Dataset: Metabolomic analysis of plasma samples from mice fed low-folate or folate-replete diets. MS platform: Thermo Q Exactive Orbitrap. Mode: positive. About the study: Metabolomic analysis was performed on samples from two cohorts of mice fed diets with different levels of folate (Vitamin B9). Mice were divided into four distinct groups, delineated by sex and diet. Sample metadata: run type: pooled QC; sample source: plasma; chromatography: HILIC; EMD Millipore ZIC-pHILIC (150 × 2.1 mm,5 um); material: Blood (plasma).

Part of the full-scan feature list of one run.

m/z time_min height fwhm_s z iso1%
203.139 3.43 9.7e4 28 - -
836.544 3.43 9.5e4 8 - -
89.618 3.43 8.6e4 13 - -
190.071 3.45 1.1e5 16 - -
212.016 3.45 1.1e5 10 - -
282.191 3.45 1.0e5 18 - -
204.066 3.45 9.2e4 7 - -
84.056 3.45 9.2e4 6 - -
127.039 3.47 4.6e5 17 - -
114.128 3.47 2.1e5 20 - -
87.511 3.47 1.1e5 18 - -
140.107 3.47 1.1e5 26 - -
123.080 3.47 9.4e4 48 - -
227.139 3.47 8.7e4 8 - -
160.133 3.49 5.3e5 22 - -
162.076 3.49 2.6e5 17 - -
212.105 3.49 2.6e5 32 - -
126.091 3.49 1.1e5 105 - -
225.123 3.49 9.0e4 24 - -
263.139 3.51 1.9e5 44 - -
152.082 3.51 1.3e5 115 - -
391.157 3.51 1.2e5 37 - -
293.170 3.51 1.1e5 22 - -
167.101 3.51 9.1e4 50 - -
70.065 3.51 8.6e4 12 - -
185.092 3.53 8.8e5 23 1 9
286.103 3.53 5.6e5 18 1 15
130.065 3.53 5.3e5 57 - -
195.077 3.53 3.7e5 19 - -
211.144 3.53 3.3e5 26 - -
242.284 3.53 1.3e5 50 - -
849.771 3.53 8.8e4 36 - -
922.783 3.53 8.0e4 6 - -
184.058 3.53 7.9e4 8 - -
233.092 3.55 6.9e5 20 1 13
263.102 3.55 3.1e5 25 - -
163.098 3.55 1.7e5 111 - -
308.085 3.55 1.5e5 16 - -
208.108 3.55 1.3e5 85 - -
87.055 3.55 1.0e5 16 - -
141.091 3.55 9.7e4 35 - -
181.134 3.55 9.0e4 24 - -
453.239 3.55 9.0e4 12 - -
134.040 3.55 8.7e4 10 - -
195.088 3.55 8.2e4 76 - -
243.207 3.57 8.3e5 32 1 17
112.051 3.57 4.5e5 19 - -
141.004 3.57 1.7e5 13 - -
167.034 3.57 7.8e4 46 - -
232.142 3.59 1.4e5 19 - -
285.084 3.59 1.1e5 26 - -
386.239 3.59 8.3e4 16 - -
142.086 3.61 5.6e5 22 - -
113.071 3.61 2.8e5 19 - -
377.145 3.61 2.7e5 24 - -
84.508 3.61 1.4e5 11 - -
389.083 3.61 1.3e5 18 - -
141.066 3.61 1.0e5 80 - -
232.165 3.61 9.5e4 14 - -
331.002 3.61 8.0e4 41 - -
103.087 3.63 4.6e5 16 - -
101.071 3.63 3.1e5 62 - -
87.092 3.63 2.8e5 13 - -
240.102 3.63 2.7e5 19 - -
128.118 3.63 2.5e5 13 - -
120.044 3.63 2.5e5 16 - -
123.067 3.63 1.2e5 12 - -
139.098 3.63 1.1e5 22 - -
213.160 3.63 9.8e4 75 - -
89.071 3.63 9.0e4 22 - -
72.044 3.63 8.7e4 14 - -
160.097 3.65 5.1e5 17 - -
427.117 3.65 2.1e5 36 - -
178.108 3.65 2.0e5 17 - -
145.097 3.65 1.5e5 16 - -
109.032 3.65 1.4e5 13 - -
111.044 3.65 1.3e5 12 - -
209.129 3.65 9.9e4 44 - -
287.160 3.65 9.2e4 34 - -
120.081 3.65 9.0e4 36 - -
204.123 3.67 7.8e5 30 1 12
229.155 3.67 4.0e5 39 - -
158.118 3.67 2.5e5 32 - -
198.112 3.67 1.8e5 88 - -
85.028 3.67 1.7e5 20 - -
113.035 3.67 1.6e5 11 - -
281.149 3.67 1.2e5 37 - -
616.176 3.67 8.3e4 7 - -
151.116 3.67 8.1e4 18 - -
251.160 3.69 1.7e5 17 - -
452.737 3.69 1.5e5 38 - -
233.151 3.69 9.2e4 28 - -
169.086 3.69 9.1e4 11 - -
151.098 3.71 5.3e5 14 - -
111.092 3.71 4.5e5 12 - -
153.114 3.71 3.3e5 25 - -
122.071 3.71 2.7e5 22 - -
128.082 3.71 2.7e5 19 - -
172.072 3.71 2.3e5 18 - -
158.027 3.71 1.9e5 19 - -
262.201 3.71 1.9e5 28 - -
212.081 3.71 1.6e5 26 - -
148.087 3.71 1.1e5 88 - -
143.154 3.71 8.6e4 42 - -
413.137 3.73 6.2e5 44 1 22
245.149 3.73 3.3e5 47 - -
212.013 3.73 1.5e5 41 - -
84.396 3.73 1.5e5 13 - -
829.751 3.73 1.0e5 6 - -
445.165 3.73 9.5e4 44 - -
468.235 3.73 8.2e4 7 - -
151.061 3.75 3.7e5 20 - -
205.118 3.75 2.4e5 44 - -
391.960 3.75 1.5e5 79 - -
143.082 3.75 1.5e5 129 - -
312.130 3.75 1.3e5 18 - -
219.134 3.75 1.2e5 23 - -
132.102 3.75 1.2e5 49 - -
283.103 3.75 8.6e4 13 - -
304.899 3.75 8.2e4 22 - -
226.106 3.75 8.1e4 24 - -
319.166 3.75 8.1e4 18 - -
118.123 3.77 7.0e5 18 - -
271.074 3.77 3.2e5 20 - -
621.063 3.77 1.2e5 27 - -
401.247 3.77 9.8e4 22 - -
86.096 3.77 8.8e4 23 - -
92.046 3.77 8.4e4 23 - -
124.039 3.79 2.7e5 22 - -
253.118 3.79 1.2e5 52 - -
180.088 3.79 1.1e5 24 - -
212.106 3.81 3.3e5 52 - -
405.199 3.81 2.1e5 79 - -
212.179 3.81 1.3e5 22 - -
212.016 3.81 1.2e5 13 - -
843.069 3.81 8.1e4 20 - -
842.735 3.83 1.4e5 28 - -
359.131 3.83 8.3e4 16 - -
234.133 3.85 1.9e5 31 - -
241.093 3.85 1.1e5 11 - -
209.102 3.87 4.2e5 32 - -
282.010 3.89 1.9e5 13 - -
212.081 3.89 1.3e5 38 - -
231.134 3.91 4.1e5 37 - -
396.916 3.91 1.2e5 106 - -
182.118 3.91 8.4e4 43 - -
84.508 3.93 1.3e5 61 - -
92.008 3.93 1.2e5 14 - -
366.210 3.93 1.1e5 105 - -
146.060 3.93 8.0e4 32 - -
157.086 3.95 1.4e5 41 - -
188.071 3.95 1.4e5 17 - -
86.951 3.95 1.0e5 29 - -
311.160 3.95 8.6e4 26 - -
393.290 3.95 8.0e4 36 - -
85.076 3.97 8.2e5 5 - -
196.094 3.97 7.4e5 27 - -
123.067 3.97 1.1e5 61 - -
162.022 3.97 9.2e4 20 - -
874.783 3.99 3.8e5 144 1 70
140.082 3.99 2.8e5 58 - -
120.066 3.99 2.7e5 15 - -
188.165 3.99 1.2e5 34 - -
276.180 3.99 1.0e5 32 - -
87.511 3.99 9.5e4 15 - -
90.066 3.99 9.1e4 24 - -
246.134 3.99 8.7e4 22 - -
191.092 3.99 8.0e4 26 - -
137.046 4.01 8.8e5 17 - -
383.217 4.01 7.9e5 199 - -
111.080 4.01 4.3e5 27 - -
253.093 4.01 3.3e5 17 - -
876.798 4.01 2.9e5 156 - -
121.065 4.01 1.6e5 26 - -
147.044 4.01 1.5e5 18 - -
84.396 4.01 1.4e5 30 - -
189.087 4.01 1.2e5 20 - -
175.087 4.01 1.1e5 15 - -
434.334 4.01 1.1e5 93 - -
170.093 4.01 9.9e4 20 - -
182.085 4.01 9.1e4 5 - -
206.081 4.03 9.4e5 17 1 10
400.244 4.03 3.3e5 192 - -
193.134 4.03 2.9e5 200 - -
872.768 4.03 2.0e5 82 - -
151.087 4.03 1.3e5 70 - -
212.109 4.03 1.1e5 15 - -
211.169 4.03 1.1e5 76 - -
164.092 4.03 1.1e5 37 - -
897.772 4.03 8.3e4 36 - -
169.061 4.05 5.8e5 24 - -
898.783 4.05 1.8e5 59 1 63
273.954 4.05 1.5e5 12 - -
160.076 4.05 1.3e5 14 - -
318.938 4.05 1.3e5 15 - -
133.052 4.05 1.1e5 11 - -
254.102 4.05 1.0e5 19 - -
244.119 4.05 8.2e4 49 - -
85.076 4.07 1.1e6 5 - -
257.981 4.07 4.8e5 14 - -
151.098 4.07 3.7e5 6 - -
136.087 4.07 1.9e5 60 - -
901.802 4.07 1.5e5 121 - -
903.818 4.07 1.2e5 64 1 55
93.070 4.07 9.4e4 33 - -
829.752 4.07 8.2e4 19 - -
89.071 4.07 7.8e4 46 - -
114.055 4.09 5.9e5 5 - -
118.065 4.09 3.3e5 28 - -
160.133 4.09 2.5e5 23 - -
240.142 4.09 1.8e5 151 - -
225.123 4.09 1.2e5 43 - -
268.104 4.09 1.2e5 22 - -
430.380 4.09 9.5e4 44 - -
166.123 4.09 8.6e4 73 - -
297.144 4.11 2.3e5 41 - -
227.103 4.11 1.2e5 48 - -
165.077 4.11 8.1e4 37 - -
224.092 4.13 6.2e5 23 1 14
136.076 4.13 6.2e5 23 - -
138.091 4.13 4.1e5 28 - -
178.086 4.13 2.7e5 23 - -
848.767 4.13 1.3e5 73 - -
83.085 4.13 1.1e5 36 - -
219.113 4.13 8.4e4 13 - -
232.118 4.13 8.2e4 52 - -
110.096 4.15 4.2e5 25 - -
257.113 4.15 3.3e5 21 - -
74.060 4.15 2.3e5 122 - -
255.134 4.15 1.8e5 33 - -
243.134 4.15 1.2e5 60 - -
189.123 4.15 1.2e5 64 - -
896.768 4.15 1.1e5 80 - -
365.207 4.17 4.7e5 210 - -
190.107 4.17 2.4e5 76 - -
900.799 4.17 2.1e5 139 - -
180.102 4.17 1.5e5 33 - -
199.169 4.17 1.4e5 174 - -
226.107 4.17 1.0e5 22 - -
165.055 4.17 9.9e4 21 - -
290.135 4.17 9.0e4 13 - -
182.081 4.19 2.8e5 23 - -
212.178 4.19 1.5e5 32 - -
164.128 4.19 1.2e5 11 - -
218.082 4.19 1.1e5 24 - -
256.263 4.19 8.8e4 30 - -
849.771 4.19 7.9e4 23 - -
202.086 4.21 2.0e5 19 - -
384.221 4.21 2.0e5 193 - -
246.073 4.21 1.0e5 20 - -
843.070 4.21 9.9e4 7 - -
87.511 4.21 9.4e4 12 - -
92.045 4.21 8.6e4 9 - -
90.066 4.21 8.5e4 13 - -
243.149 4.21 8.0e4 78 - -
172.097 4.23 6.0e5 26 - -
261.144 4.23 2.0e5 33 - -
198.132 4.23 1.4e5 21 - -
140.071 4.23 9.2e4 66 - -
91.971 4.23 9.0e4 9 - -
99.055 4.25 1.5e5 126 - -
249.185 4.25 9.6e4 62 - -
621.062 4.27 9.4e4 7 - -
842.736 4.29 8.3e4 11 - -
621.313 4.31 2.1e5 12 - -
258.108 4.31 2.0e5 17 - -
229.191 4.31 1.4e5 40 - -
314.091 4.31 1.0e5 14 - -
91.971 4.31 9.7e4 17 - -
86.951 4.31 9.5e4 12 - -
101.060 4.33 9.6e5 78 - -
103.087 4.33 6.7e5 5 - -
112.051 4.33 4.5e5 19 - -
151.098 4.33 4.3e5 6 - -
125.082 4.33 3.2e5 32 - -
431.097 4.33 1.8e5 25 - -
84.056 4.33 1.7e5 17 - -
180.077 4.33 1.5e5 16 - -
81.045 4.33 1.3e5 116 - -
189.149 4.33 1.2e5 52 - -
139.098 4.33 1.1e5 22 - -
123.080 4.33 1.1e5 39 - -
167.093 4.33 1.0e5 29 - -
87.055 4.33 8.7e4 21 - -
212.112 4.33 8.3e4 17 - -
394.189 4.33 8.2e4 24 - -
126.066 4.35 1.1e6 22 - -
205.086 4.35 1.6e5 137 - -
815.632 4.35 8.5e4 47 - -
212.109 4.37 1.3e5 14 - -
115.075 4.37 1.1e5 82 - -
151.097 4.37 8.3e4 13 - -
84.044 4.39 1.1e6 10 - -
271.092 4.39 2.8e5 18 - -
212.105 4.39 2.8e5 18 - -
176.038 4.39 1.8e5 24 - -
175.098 4.39 1.3e5 60 - -
242.113 4.39 1.2e5 23 - -
168.113 4.39 1.1e5 102 - -
175.090 4.39 1.0e5 131 - -
336.193 4.39 9.7e4 61 - -
140.143 4.39 8.3e4 11 - -
199.108 4.41 1.5e5 39 - -
149.092 4.41 1.5e5 16 - -
179.093 4.41 1.4e5 96 - -
226.107 4.41 9.9e4 8 - -
92.045 4.41 9.1e4 16 - -
217.118 4.43 5.5e5 30 - -
273.144 4.43 8.9e4 25 - -
127.070 4.43 8.5e4 8 - -
136.062 4.45 5.4e5 16 - -
164.092 4.45 3.1e5 20 - -
192.102 4.45 1.4e5 23 - -
290.171 4.45 9.3e4 16 - -
257.165 4.45 8.2e4 11 - -
380.173 4.47 8.8e4 13 - -
175.108 4.47 8.7e4 17 - -
434.039 4.47 8.1e4 6 - -
151.075 4.47 8.1e4 30 - -
158.081 4.48 3.2e5 54 - -
212.081 4.48 1.4e5 12 - -
112.076 4.48 1.3e5 32 - -
804.550 4.48 9.0e4 36 - -
167.070 4.48 9.0e4 30 - -
132.066 4.50 3.2e5 22 - -
186.112 4.50 1.1e5 32 - -
84.396 4.50 1.1e5 22 - -
100.112 4.50 9.9e4 100 - -
86.951 4.50 8.3e4 5 - -
800.614 4.50 8.1e4 11 - -
115.087 4.52 7.4e5 11 - -
242.100 4.52 5.5e5 30 - -
212.087 4.52 3.6e5 62 - -
238.119 4.52 1.6e5 31 - -
829.753 4.52 1.3e5 29 - -
371.315 4.52 1.0e5 25 - -
231.143 4.54 2.1e5 210 - -
139.042 4.54 2.0e5 17 - -
621.564 4.54 1.4e5 12 - -
97.040 4.54 9.4e4 90 - -
172.060 4.54 8.1e4 22 - -
152.057 4.54 7.9e4 17 - -
176.084 4.56 5.0e5 26 - -
210.134 4.56 2.7e5 18 - -
160.133 4.56 1.7e5 12 - -
254.069 4.56 1.2e5 20 - -
92.045 4.56 9.1e4 7 - -
169.086 4.56 8.0e4 18 - -
131.034 4.58 5.0e5 25 - -
184.097 4.58 2.9e5 32 - -
85.028 4.58 2.7e5 16 - -
142.061 4.58 9.3e4 12 - -
86.951 4.58 8.6e4 12 - -
304.899 4.58 7.8e4 29 - -
98.071 4.60 7.0e5 10 - -
171.076 4.60 5.4e5 46 - -
176.098 4.60 3.3e5 14 - -
258.164 4.60 1.8e5 11 - -
203.092 4.60 1.2e5 32 - -
219.195 4.60 1.1e5 130 - -
176.079 4.60 1.0e5 18 - -
165.077 4.60 8.6e4 7 - -
220.143 4.62 1.3e5 8 - -
434.334 4.62 1.2e5 51 - -
186.185 4.62 9.0e4 19 - -
151.112 4.62 8.1e4 10 - -
131.053 4.64 6.9e5 24 - -
198.074 4.64 6.3e5 17 - -
165.114 4.64 6.2e5 228 - -
91.971 4.64 1.2e5 22 - -
170.093 4.64 9.0e4 44 - -
318.300 4.64 8.8e4 12 - -
164.082 4.64 8.0e4 39 - -
246.114 4.64 8.0e4 10 - -
221.121 4.66 7.7e5 30 - -
227.125 4.66 5.5e5 12 - -
220.056 4.66 3.5e5 17 - -
186.076 4.66 2.0e5 20 - -
233.163 4.66 1.8e5 12 - -
124.039 4.66 1.8e5 25 - -
296.149 4.66 1.4e5 26 - -
621.815 4.66 1.2e5 24 - -
206.140 4.66 1.1e5 102 - -
873.771 4.66 1.1e5 7 - -
208.191 4.66 1.1e5 85 - -
289.047 4.66 1.1e5 12 - -
394.189 4.66 9.8e4 11 - -
325.154 4.68 9.0e5 17 1 12
115.063 4.68 7.4e5 12 - -
136.048 4.68 3.1e5 14 - -
177.089 4.68 2.6e5 25 - -
137.046 4.68 2.0e5 25 - -
292.065 4.68 1.3e5 14 - -
180.063 4.68 1.0e5 14 - -
176.085 4.70 4.9e5 5 - -
328.172 4.70 4.5e5 16 - -
114.070 4.70 4.1e5 16 - -
230.144 4.70 3.7e5 6 - -
86.071 4.70 2.1e5 12 - -
216.196 4.70 9.9e4 13 - -
